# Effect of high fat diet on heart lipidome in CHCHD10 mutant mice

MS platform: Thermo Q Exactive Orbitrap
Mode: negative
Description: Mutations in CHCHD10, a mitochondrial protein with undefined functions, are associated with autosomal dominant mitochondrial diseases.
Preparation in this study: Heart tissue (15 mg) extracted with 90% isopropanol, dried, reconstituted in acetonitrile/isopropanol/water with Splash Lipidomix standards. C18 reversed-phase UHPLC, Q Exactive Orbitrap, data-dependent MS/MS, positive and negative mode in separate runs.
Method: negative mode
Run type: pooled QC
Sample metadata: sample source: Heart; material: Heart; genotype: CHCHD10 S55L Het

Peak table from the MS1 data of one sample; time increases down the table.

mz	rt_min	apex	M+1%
215.1649	4.58	9.1e4	14
555.2723	4.59	3.5e5	-
498.2624	4.59	1.7e5	-
520.2675	4.61	3.4e5	-
482.2050	4.61	1.6e5	21
645.3042	4.62	2.4e5	32
521.2710	4.63	1.0e5	-
315.2536	4.63	9.2e4	-
481.2016	4.63	4.4e5	-
512.2988	4.68	1.1e5	26
570.2836	4.69	1.0e5	-
562.3147	4.70	2.7e5	32
531.2725	4.79	2.4e5	31
565.2715	4.80	1.9e5	30
353.2001	4.86	3.4e5	-
317.2119	4.88	1.3e5	26
563.2558	4.88	9.3e4	-
415.3175	4.89	8.9e4	23
575.2599	4.94	1.6e5	24
271.2276	4.95	2.1e5	22
460.3276	4.95	2.3e5	20
315.2536	4.95	1.1e5	-
538.3145	4.98	1.0e6	30
231.0872	4.99	1.5e5	-
689.2914	4.99	1.4e5	-
513.3022	4.99	1.3e5	-
474.2620	4.99	1.1e5	-
697.3076	4.99	1.0e5	-
257.8190	4.99	8.0e4	-
664.3019	5.00	5.5e5	-
615.3392	5.00	2.1e5	-
630.3232	5.00	2.1e5	-
742.2886	5.00	2.1e5	35
670.2891	5.00	1.4e5	36
758.2598	5.01	1.7e5	-
227.0560	5.01	9.9e4	-
257.1140	5.01	8.5e4	-
255.8220	5.01	8.1e4	-
680.3174	5.02	9.6e5	35
512.2985	5.02	4.7e5	-
